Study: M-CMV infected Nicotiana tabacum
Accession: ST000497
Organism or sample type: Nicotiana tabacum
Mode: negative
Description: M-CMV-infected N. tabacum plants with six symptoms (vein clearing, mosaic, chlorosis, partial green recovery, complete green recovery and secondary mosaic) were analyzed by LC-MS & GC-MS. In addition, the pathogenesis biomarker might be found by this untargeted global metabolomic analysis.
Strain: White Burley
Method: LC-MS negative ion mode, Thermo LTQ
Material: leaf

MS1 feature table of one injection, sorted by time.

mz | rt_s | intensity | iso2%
325.2 | 204 | 8.4e2 | -
272.1 | 204 | 7.3e2 | -
223.0 | 204 | 5.3e3 | -
431.1 | 204 | 2.8e3 | -
825.4 | 204 | 1.4e3 | -
686.3 | 204 | 1.1e3 | -
280.5 | 204 | 7.2e2 | -
513.0 | 204 | 7.0e2 | -
440.4 | 204 | 6.9e2 | -
240.1 | 205 | 1.9e3 | -
222.3 | 205 | 1.6e3 | -
371.1 | 205 | 8.6e2 | -
298.2 | 205 | 8.2e2 | -
258.9 | 205 | 8.1e2 | -
251.0 | 206 | 1.8e3 | -
345.3 | 206 | 1.1e3 | -
497.3 | 206 | 1.0e3 | -
640.7 | 206 | 7.8e2 | -
524.3 | 206 | 7.7e2 | -
819.3 | 206 | 1.6e3 | -
488.4 | 206 | 1.2e3 | -
439.3 | 206 | 9.7e2 | -
367.2 | 206 | 7.4e2 | -
979.2 | 207 | 1.1e3 | -
243.0 | 207 | 4.5e3 | -
245.0 | 207 | 4.3e3 | -
569.3 | 207 | 2.4e3 | -
263.1 | 207 | 2.4e3 | -
364.3 | 207 | 7.1e2 | -
552.4 | 207 | 6.7e2 | -
837.3 | 208 | 4.0e3 | 21
160.3 | 208 | 2.6e3 | -
270.2 | 208 | 1.1e3 | -
597.3 | 208 | 9.9e2 | -
619.1 | 208 | 7.5e2 | -
533.0 | 208 | 7.3e2 | -
759.2 | 208 | 7.0e2 | -
598.0 | 208 | 3.2e3 | -
623.3 | 208 | 1.8e3 | -
477.0 | 208 | 1.4e3 | -
814.2 | 208 | 1.1e3 | -
457.1 | 208 | 1.1e3 | -
558.1 | 208 | 8.5e2 | -
539.0 | 208 | 8.5e2 | -
620.4 | 208 | 8.1e2 | -
343.3 | 209 | 4.6e3 | -
317.3 | 209 | 2.2e3 | -
453.4 | 209 | 1.5e3 | -
954.3 | 209 | 1.4e3 | -
518.1 | 209 | 1.2e3 | -
709.4 | 209 | 1.1e3 | -
454.1 | 209 | 8.7e2 | -
387.3 | 209 | 8.5e2 | -
495.0 | 209 | 7.6e2 | -
403.2 | 209 | 6.7e2 | -
252.0 | 209 | 2.9e3 | -
463.2 | 209 | 1.9e3 | -
236.7 | 209 | 1.5e3 | -
417.2 | 210 | 1.3e3 | -
425.2 | 210 | 8.3e2 | -
435.0 | 210 | 8.2e2 | -
803.3 | 210 | 7.0e2 | -
354.9 | 210 | 2.8e3 | 28
519.2 | 210 | 2.7e3 | -
578.5 | 210 | 2.5e3 | -
760.0 | 210 | 2.3e3 | 18
514.4 | 210 | 1.6e3 | -
217.0 | 210 | 9.8e2 | -
521.4 | 210 | 9.3e2 | -
577.2 | 210 | 8.7e2 | -
444.4 | 211 | 1.5e3 | -
297.2 | 211 | 1.5e3 | -
178.2 | 211 | 1.4e3 | -
549.3 | 211 | 1.4e3 | -
653.0 | 211 | 8.3e2 | -
271.2 | 211 | 8.1e2 | -
853.4 | 211 | 7.1e2 | -
768.7 | 211 | 6.8e2 | -
525.5 | 211 | 6.8e2 | -
600.9 | 211 | 3.1e3 | 25
295.3 | 211 | 8.8e2 | -
471.1 | 211 | 6.7e2 | -
296.3 | 211 | 6.7e2 | -
484.1 | 212 | 3.2e3 | -
647.0 | 212 | 1.2e3 | -
206.2 | 212 | 1.2e3 | -
390.3 | 212 | 6.9e2 | -
684.4 | 212 | 2.2e3 | -
486.3 | 212 | 1.3e3 | -
312.2 | 212 | 8.2e2 | -
505.4 | 212 | 7.2e2 | -
307.2 | 212 | 6.9e2 | -
341.2 | 213 | 3.3e3 | -
545.3 | 213 | 1.2e3 | -
154.1 | 213 | 2.2e3 | -
442.4 | 213 | 1.7e3 | -
383.1 | 213 | 1.4e3 | -
330.3 | 213 | 1.3e3 | -
321.2 | 213 | 1.1e3 | -
210.0 | 213 | 9.7e2 | -
266.5 | 213 | 9.2e2 | -
509.4 | 213 | 7.3e2 | -
674.9 | 213 | 7.0e2 | -
238.9 | 214 | 4.4e3 | -
263.2 | 214 | 1.3e3 | -
328.2 | 214 | 1.2e3 | -
334.2 | 214 | 9.0e2 | -
434.7 | 214 | 7.6e2 | -
324.4 | 214 | 6.7e2 | -
335.0 | 214 | 8.5e2 | -
604.4 | 214 | 8.3e2 | -
515.3 | 214 | 7.7e2 | -
536.4 | 214 | 7.5e2 | -
462.4 | 214 | 7.3e2 | -
395.0 | 214 | 7.0e2 | -
305.2 | 214 | 8.8e2 | -
426.1 | 214 | 8.7e2 | -
715.5 | 214 | 8.2e2 | -
280.4 | 214 | 8.0e2 | -
406.4 | 214 | 6.7e2 | -
623.4 | 215 | 3.9e3 | -
241.1 | 215 | 3.0e3 | -
389.1 | 215 | 1.0e3 | -
317.4 | 215 | 8.7e2 | -
272.4 | 215 | 8.0e2 | -
275.1 | 215 | 7.7e2 | -
169.0 | 215 | 2.9e3 | -
645.3 | 215 | 1.1e3 | -
435.4 | 215 | 1.1e3 | -
342.3 | 215 | 9.5e2 | -
286.1 | 215 | 8.9e2 | -
508.4 | 215 | 8.9e2 | -
374.1 | 215 | 7.3e2 | -
519.0 | 216 | 3.2e3 | -
490.4 | 216 | 1.9e3 | -
431.4 | 216 | 1.5e3 | -
507.3 | 216 | 1.3e3 | -
522.5 | 216 | 1.0e3 | -
535.5 | 216 | 9.2e2 | -
299.3 | 216 | 4.8e3 | -
106.1 | 216 | 2.0e3 | -
651.6 | 216 | 7.5e2 | -
679.6 | 216 | 7.1e2 | -
654.3 | 216 | 6.7e2 | -
167.1 | 217 | 4.3e3 | -
835.4 | 217 | 3.8e3 | -
983.3 | 217 | 2.2e3 | -
373.0 | 217 | 2.0e3 | -
608.5 | 217 | 2.0e3 | -
343.3 | 217 | 1.8e3 | -
237.0 | 217 | 1.4e3 | -
476.6 | 217 | 8.4e2 | -
282.3 | 217 | 7.8e2 | -
535.3 | 217 | 1.1e3 | -
401.2 | 217 | 8.2e2 | -
577.2 | 217 | 7.6e2 | -
469.4 | 217 | 7.0e2 | -
565.3 | 217 | 6.7e2 | -
178.3 | 218 | 2.7e3 | -
311.3 | 218 | 8.6e2 | -
985.3 | 218 | 7.6e2 | -
540.6 | 218 | 7.5e2 | -
424.2 | 218 | 7.2e2 | -
568.1 | 218 | 7.1e2 | -
546.5 | 218 | 6.9e2 | -
851.4 | 218 | 9.9e2 | -
467.3 | 218 | 8.8e2 | -
790.3 | 218 | 8.5e2 | -
372.3 | 218 | 8.1e2 | -
313.1 | 218 | 8.0e2 | -
332.1 | 218 | 6.9e2 | -
479.2 | 219 | 1.5e3 | -
543.3 | 219 | 1.1e3 | -
394.4 | 219 | 1.0e3 | -
393.2 | 219 | 9.6e2 | -
494.8 | 219 | 8.0e2 | -
511.4 | 219 | 7.9e2 | -
620.1 | 219 | 7.9e2 | -
431.4 | 219 | 4.5e3 | -
228.2 | 219 | 4.1e3 | -
456.2 | 219 | 2.0e3 | -
315.3 | 219 | 1.7e3 | -
600.8 | 219 | 1.6e3 | -
371.4 | 219 | 1.4e3 | -
314.3 | 219 | 1.4e3 | -
379.3 | 219 | 9.6e2 | -
541.5 | 219 | 8.8e2 | -
534.7 | 219 | 8.2e2 | -
620.4 | 219 | 6.9e2 | -
433.5 | 219 | 6.7e2 | -
444.4 | 220 | 3.6e3 | -
341.3 | 220 | 3.2e3 | -
461.4 | 220 | 1.7e3 | -
883.5 | 220 | 1.6e3 | -
859.2 | 220 | 1.5e3 | -
926.4 | 220 | 1.2e3 | -
327.3 | 220 | 1.1e3 | -
858.3 | 220 | 1.0e3 | -
919.4 | 220 | 1.0e3 | -
601.2 | 220 | 8.0e2 | -
804.6 | 220 | 7.0e2 | -
950.9 | 220 | 6.8e2 | -
895.4 | 220 | 3.2e3 | -
407.2 | 220 | 2.3e3 | -
865.0 | 220 | 1.2e3 | -
468.5 | 220 | 1.2e3 | -
443.3 | 220 | 8.3e2 | -
598.1 | 221 | 5.1e3 | -
705.4 | 221 | 2.9e3 | -
352.4 | 221 | 1.4e3 | -
984.3 | 221 | 1.3e3 | -
291.0 | 221 | 9.5e2 | -
881.2 | 221 | 9.3e2 | -
948.7 | 221 | 9.1e2 | -
388.9 | 221 | 8.3e2 | -
324.2 | 221 | 7.6e2 | -
370.7 | 221 | 7.2e2 | -
854.6 | 221 | 6.9e2 | -
399.4 | 221 | 6.8e2 | -
446.4 | 222 | 3.0e3 | -
720.4 | 222 | 2.7e3 | 21
819.7 | 222 | 2.4e3 | -
120.1 | 222 | 1.7e3 | -
387.2 | 222 | 9.0e2 | -
221.1 | 222 | 3.7e3 | -
420.3 | 222 | 2.5e3 | -
742.4 | 222 | 1.2e3 | -
350.3 | 222 | 9.9e2 | -
677.3 | 222 | 8.6e2 | -
348.5 | 222 | 8.5e2 | -
488.4 | 223 | 2.0e3 | -
939.4 | 223 | 8.4e2 | -
548.5 | 223 | 6.8e2 | -
542.4 | 223 | 2.3e3 | -
449.3 | 223 | 2.0e3 | -
543.8 | 223 | 8.4e2 | -
254.5 | 224 | 3.0e3 | -
884.4 | 224 | 2.4e3 | -
510.4 | 224 | 1.1e3 | -
485.2 | 224 | 1.1e3 | -
594.8 | 224 | 8.5e2 | -
652.5 | 224 | 8.0e2 | -
590.9 | 224 | 8.8e2 | -
632.7 | 224 | 8.0e2 | -
268.1 | 224 | 7.9e2 | -
537.7 | 224 | 7.6e2 | -
630.6 | 224 | 7.1e2 | -
267.0 | 225 | 2.2e3 | -
160.3 | 225 | 2.1e3 | -
334.4 | 225 | 8.8e2 | -
659.0 | 225 | 8.1e2 | -
291.2 | 225 | 7.2e2 | -
364.5 | 225 | 7.0e2 | -
258.5 | 225 | 6.9e2 | -
339.2 | 225 | 2.0e3 | -
405.3 | 225 | 1.2e3 | -
371.1 | 225 | 1.0e3 | -
625.3 | 225 | 9.7e2 | -
397.1 | 225 | 7.7e2 | -
326.1 | 225 | 7.0e2 | -
417.3 | 226 | 1.2e3 | -
340.6 | 226 | 1.2e3 | -
266.3 | 226 | 8.5e2 | -
965.4 | 226 | 8.1e2 | -
563.1 | 226 | 7.9e2 | -
611.5 | 226 | 7.3e2 | -
738.6 | 226 | 7.0e2 | -
465.4 | 226 | 6.9e2 | -
243.1 | 226 | 4.4e3 | -
253.1 | 226 | 2.7e3 | -
516.1 | 226 | 1.5e3 | -
595.1 | 226 | 1.4e3 | -
337.1 | 226 | 9.3e2 | -
404.3 | 226 | 8.0e2 | -
353.2 | 226 | 7.5e2 | -
938.2 | 227 | 3.1e3 | 22
321.2 | 227 | 2.9e3 | -
703.3 | 227 | 1.6e3 | -
539.1 | 227 | 1.1e3 | -
429.4 | 227 | 1.1e3 | -
316.3 | 227 | 9.8e2 | -
403.4 | 227 | 8.1e2 | -
406.4 | 227 | 8.0e2 | -
411.1 | 227 | 7.1e2 | -
317.5 | 227 | 6.9e2 | -
424.3 | 227 | 2.7e3 | -
419.3 | 227 | 1.4e3 | -
372.8 | 227 | 1.2e3 | -
587.5 | 227 | 9.1e2 | -
983.1 | 228 | 1.3e3 | -
387.2 | 228 | 1.2e3 | -
576.5 | 228 | 1.1e3 | -
428.4 | 228 | 9.4e2 | -
577.5 | 228 | 7.4e2 | -
652.9 | 228 | 7.3e2 | -
289.2 | 228 | 3.2e3 | -
444.4 | 228 | 2.4e3 | -
852.5 | 228 | 1.4e3 | -
533.1 | 228 | 1.1e3 | -
314.6 | 228 | 1.0e3 | -
84.1 | 228 | 8.1e2 | -
578.8 | 228 | 7.4e2 | -
660.2 | 228 | 7.2e2 | -
711.4 | 228 | 7.0e2 | -
453.3 | 229 | 3.3e3 | -
833.8 | 229 | 1.1e3 | -
176.1 | 229 | 1.1e3 | -
498.7 | 229 | 7.5e2 | -
362.9 | 229 | 7.3e2 | -
489.5 | 229 | 7.1e2 | -
325.2 | 229 | 5.0e3 | -
819.4 | 229 | 3.8e3 | -
327.2 | 229 | 1.4e3 | -
744.1 | 229 | 9.6e2 | -
841.4 | 229 | 9.5e2 | -
92.2 | 230 | 6.0e3 | -
879.1 | 230 | 1.6e3 | -
319.4 | 230 | 1.6e3 | -
416.7 | 230 | 1.1e3 | -
858.4 | 230 | 2.2e3 | -
878.8 | 230 | 1.7e3 | -
441.1 | 230 | 1.5e3 | -
873.2 | 230 | 8.6e2 | -
339.2 | 231 | 3.3e3 | -
335.0 | 231 | 1.0e3 | -
435.5 | 231 | 8.8e2 | -
315.9 | 231 | 8.4e2 | -
866.8 | 231 | 8.0e2 | -
693.5 | 231 | 6.9e2 | -
209.1 | 231 | 1.4e3 | -
356.6 | 231 | 1.1e3 | -
424.2 | 231 | 1.0e3 | -
317.8 | 231 | 7.9e2 | -
511.3 | 231 | 6.8e2 | -
357.2 | 232 | 4.4e3 | -
432.1 | 232 | 9.8e2 | -
635.3 | 232 | 7.1e2 | -
391.3 | 232 | 1.9e3 | -
96.3 | 232 | 1.7e3 | -
412.2 | 232 | 1.2e3 | -
739.0 | 232 | 1.1e3 | -
447.3 | 232 | 8.0e2 | -
521.2 | 232 | 7.7e2 | -
393.2 | 232 | 7.3e2 | -
343.3 | 233 | 4.6e3 | -
301.2 | 233 | 4.4e3 | -
220.1 | 233 | 1.1e3 | -
452.6 | 233 | 1.0e3 | -
518.6 | 233 | 8.8e2 | -
258.4 | 233 | 8.1e2 | -
954.2 | 233 | 7.0e2 | -
821.3 | 233 | 3.3e3 | -
251.0 | 233 | 2.6e3 | -
313.2 | 233 | 1.6e3 | -
285.3 | 233 | 1.2e3 | -
261.0 | 233 | 1.1e3 | -
796.5 | 233 | 1.0e3 | -
288.2 | 233 | 1.0e3 | -
970.7 | 234 | 7.2e2 | -
651.2 | 234 | 6.9e2 | -
449.3 | 234 | 5.2e3 | -
250.6 | 234 | 2.8e3 | -
828.3 | 234 | 1.7e3 | -
849.4 | 234 | 1.3e3 | -
312.2 | 234 | 1.3e3 | -
402.2 | 234 | 1.3e3 | -
350.4 | 234 | 1.0e3 | -
272.9 | 234 | 9.2e2 | -
315.2 | 234 | 8.1e2 | -
268.2 | 234 | 7.4e2 | -
317.2 | 234 | 7.4e2 | -
871.5 | 234 | 7.3e2 | -
377.1 | 234 | 7.3e2 | -
314.2 | 234 | 7.3e2 | -
480.2 | 234 | 7.2e2 | -
889.2 | 234 | 6.8e2 | -
659.3 | 235 | 2.2e3 | 30
403.0 | 235 | 8.8e2 | -
473.6 | 235 | 7.8e2 | -
396.2 | 235 | 7.6e2 | -
870.8 | 235 | 6.9e2 | -
334.5 | 235 | 1.2e3 | -
231.0 | 235 | 1.2e3 | -
361.2 | 235 | 9.4e2 | -
397.0 | 235 | 6.8e2 | -
445.2 | 236 | 8.5e2 | -
238.3 | 236 | 7.8e2 | -
454.8 | 236 | 7.1e2 | -
277.2 | 236 | 3.7e3 | -
278.2 | 236 | 1.2e3 | -
244.9 | 236 | 1.1e3 | -
467.2 | 236 | 1.0e3 | -
280.3 | 236 | 8.0e2 | -
680.6 | 236 | 6.8e2 | -
265.0 | 236 | 1.8e3 | -
312.8 | 236 | 1.2e3 | -
424.9 | 237 | 1.9e3 | -
470.6 | 237 | 9.8e2 | -
348.1 | 237 | 7.9e2 | -
802.6 | 237 | 6.9e2 | -
